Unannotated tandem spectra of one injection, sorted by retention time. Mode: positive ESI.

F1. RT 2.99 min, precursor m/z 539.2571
131.0852 (84)  159.0787 (544)  175.0147 (113)  184.0724 (331)  185.0759 (119)  231.0779 (121)  253.1197 (67)  294.3162 (199)  312.3244 (101)  466.3309 (284)  466.4090 (122)  483.1934 (190)  521.3719 (142)  539.2521 (999)

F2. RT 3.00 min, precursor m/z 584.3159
159.0796 (227)  175.0148 (63)  223.0637 (31)  231.0772 (65)  357.0676 (82)  371.2252 (57)  373.0983 (122)  483.1928 (112)  539.2550 (999)  539.3895 (127)  556.1878 (40)  556.2687 (203)  556.4400 (159)  584.3128 (325)

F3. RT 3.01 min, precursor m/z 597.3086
59.0623 (140)  159.0781 (85)  373.0922 (59)  403.2176 (76)  455.1314 (97)  483.1946 (53)  537.2840 (84)  539.2557 (999)  544.4827 (59)  556.2605 (84)  584.2120 (184)  584.3045 (585)  584.4946 (84)  597.3059 (613)

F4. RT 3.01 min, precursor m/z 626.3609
88.1120 (238)  455.1490 (55)  483.1900 (59)  537.2854 (75)  539.2544 (150)  553.2400 (43)  553.2607 (59)  584.4894 (29)  597.1998 (73)  597.3068 (478)  597.4408 (279)  597.4710 (29)  609.3987 (37)  626.3604 (999)

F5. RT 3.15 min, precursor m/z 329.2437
130.1593 (92)  152.0632 (24)  172.1172 (20)  233.0335 (27)  327.0755 (132)  327.1585 (54)  327.1764 (27)  327.1879 (18)  327.2505 (72)  327.2898 (476)  329.2428 (999)

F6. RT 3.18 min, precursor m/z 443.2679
323.2247 (37)  327.2203 (89)  341.2367 (235)  345.2300 (73)  359.2467 (165)  367.2815 (999)  383.2439 (43)  443.2689 (134)

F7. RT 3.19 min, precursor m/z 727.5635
327.2214 (76)  341.2368 (59)  345.2319 (73)  359.2477 (33)  367.2822 (402)  383.2486 (47)  443.2688 (204)  607.4983 (98)  667.5195 (999)

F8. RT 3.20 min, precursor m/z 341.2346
59.0628 (50)  152.0593 (61)  323.2262 (29)  341.2384 (999)

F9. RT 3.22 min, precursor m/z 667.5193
219.1736 (55)  327.2222 (34)  341.2360 (49)  345.2303 (32)  557.1631 (202)  597.4006 (91)  607.4943 (77)  616.1748 (999)  667.5160 (320)

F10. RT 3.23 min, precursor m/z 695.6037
329.2426 (537)  350.3059 (37)  351.3076 (999)  367.2851 (76)  389.2628 (36)  557.1621 (59)  580.5477 (64)  607.4999 (37)  614.1763 (40)  616.1755 (220)  631.5132 (39)  667.5201 (240)  673.5346 (275)  695.6001 (252)

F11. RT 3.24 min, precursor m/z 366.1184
59.0654 (257)  88.1131 (282)  181.0595 (90)  199.0714 (377)  239.1378 (310)  241.1192 (104)  286.8879 (340)  349.3076 (999)

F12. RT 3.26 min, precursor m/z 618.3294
219.1747 (26)  384.1907 (27)  559.1660 (29)  602.3555 (608)  618.3315 (999)

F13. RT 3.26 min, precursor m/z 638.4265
59.0625 (220)  559.1653 (40)  602.3546 (103)  618.1832 (300)  618.3298 (999)  621.3110 (77)  638.4274 (602)

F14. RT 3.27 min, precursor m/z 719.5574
184.0723 (53)  413.2705 (87)  582.2507 (46)  614.1901 (49)  618.1864 (86)  618.3284 (181)  621.3121 (85)  638.3024 (45)  638.3492 (27)  638.4277 (631)  659.2899 (53)  677.2949 (91)  678.1494 (28)  719.5629 (999)

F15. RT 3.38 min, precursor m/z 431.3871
149.0228 (993)  161.0353 (125)  167.0329 (163)  228.1905 (136)  236.1598 (263)  244.1909 (158)  250.1721 (237)  266.1719 (156)  279.1569 (112)  312.3001 (119)  391.2837 (999)  391.3292 (166)  408.3659 (113)  431.3863 (821)

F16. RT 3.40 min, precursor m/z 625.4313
515.3090 (489)  534.3907 (95)  552.4022 (868)  557.4313 (75)  565.2414 (81)  574.3832 (999)  574.4618 (75)  625.4333 (319)

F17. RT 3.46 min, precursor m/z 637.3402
353.1893 (41)  498.1553 (34)  557.1639 (184)  578.4180 (138)  581.2848 (33)  616.1761 (999)  637.3378 (195)

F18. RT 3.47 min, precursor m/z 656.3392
353.1873 (33)  393.0873 (33)  581.2433 (36)  581.2719 (48)  616.1777 (37)  637.3098 (999)  639.3116 (104)  654.3340 (141)  656.3446 (53)

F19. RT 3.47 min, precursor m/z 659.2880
353.1868 (31)  393.0903 (36)  581.2496 (36)  581.2841 (39)  637.3044 (999)  639.3129 (313)  639.3524 (90)  654.3353 (108)  656.3385 (32)  659.2858 (338)

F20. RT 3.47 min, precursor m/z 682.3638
353.1874 (26)  581.2791 (41)  637.3262 (504)  639.3103 (66)  639.3459 (35)  654.3256 (19)  656.3398 (25)  659.2913 (379)  665.3468 (26)  677.2950 (32)  682.3636 (999)

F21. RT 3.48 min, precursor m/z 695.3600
59.0622 (109)  353.1913 (23)  580.5349 (37)  581.2781 (56)  637.3387 (256)  659.2878 (50)  659.3127 (44)  682.3640 (724)  695.3594 (999)

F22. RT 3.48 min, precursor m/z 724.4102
88.1132 (152)  637.3382 (119)  682.3698 (270)  695.3647 (999)

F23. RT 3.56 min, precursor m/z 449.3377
59.0616 (332)  301.1400 (76)  413.2659 (999)  449.3385 (117)

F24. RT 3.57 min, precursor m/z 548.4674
119.0857 (343)  133.0637 (108)  251.2002 (226)  263.1305 (59)  279.2321 (453)  307.1157 (77)  397.2001 (160)  411.1776 (47)  413.2649 (39)  475.2958 (56)  492.4031 (45)  531.2726 (999)  531.4432 (272)  548.4684 (485)

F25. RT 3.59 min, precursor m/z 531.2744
117.0729 (33)  119.0857 (640)  133.0644 (227)  243.1027 (43)  263.1288 (100)  307.1235 (37)  391.2819 (143)  397.2014 (132)  411.1742 (55)  436.3395 (97)  490.2232 (23)  490.3839 (94)  490.4098 (41)  531.2764 (999)

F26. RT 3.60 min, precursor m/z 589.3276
59.0621 (236)  263.1265 (57)  397.1977 (146)  531.2733 (999)  531.3068 (74)  541.4746 (48)  559.4717 (62)  576.3327 (424)  576.3651 (49)  576.3978 (61)  576.4202 (129)  576.4684 (47)  576.4998 (87)  589.3257 (708)

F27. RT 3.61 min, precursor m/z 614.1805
119.0855 (39)  384.8407 (28)  397.2039 (35)  411.1822 (43)  531.2816 (270)  555.1644 (107)  569.3307 (138)  576.3328 (162)  576.3842 (34)  576.5065 (131)  589.3264 (720)  589.3801 (43)  589.4195 (26)  614.1815 (999)

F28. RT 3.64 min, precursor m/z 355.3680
59.0632 (119)  165.0686 (86)  241.1000 (83)  247.0533 (84)  310.2333 (71)  310.3041 (118)  310.3203 (118)  312.2352 (71)  313.1065 (95)  313.1924 (95)  337.1695 (74)  338.2203 (173)  338.3465 (296)  355.3713 (999)

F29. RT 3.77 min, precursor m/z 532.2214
147.0217 (69)  147.1155 (25)  165.0311 (93)  229.0008 (42)  305.0355 (58)  361.0956 (99)  381.2979 (782)  401.1280 (25)  417.1594 (800)  532.2227 (999)

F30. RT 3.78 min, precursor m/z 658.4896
133.0638 (38)  177.0908 (379)  417.1593 (87)  459.2600 (58)  532.2251 (106)  532.3804 (16)  616.1758 (17)  617.1764 (120)  658.4885 (999)

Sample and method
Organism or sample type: Mus musculus
Study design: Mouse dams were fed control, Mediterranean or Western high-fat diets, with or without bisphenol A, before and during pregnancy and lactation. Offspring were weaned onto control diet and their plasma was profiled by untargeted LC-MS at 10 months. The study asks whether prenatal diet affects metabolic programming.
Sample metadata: material: plasma; treatment: maternal Mediterranean high-fat diet, no BPA; time: 10 months
Title: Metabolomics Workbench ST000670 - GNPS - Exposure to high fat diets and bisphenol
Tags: Metabolomics Workbench, ST000670, MS analysis
Accession: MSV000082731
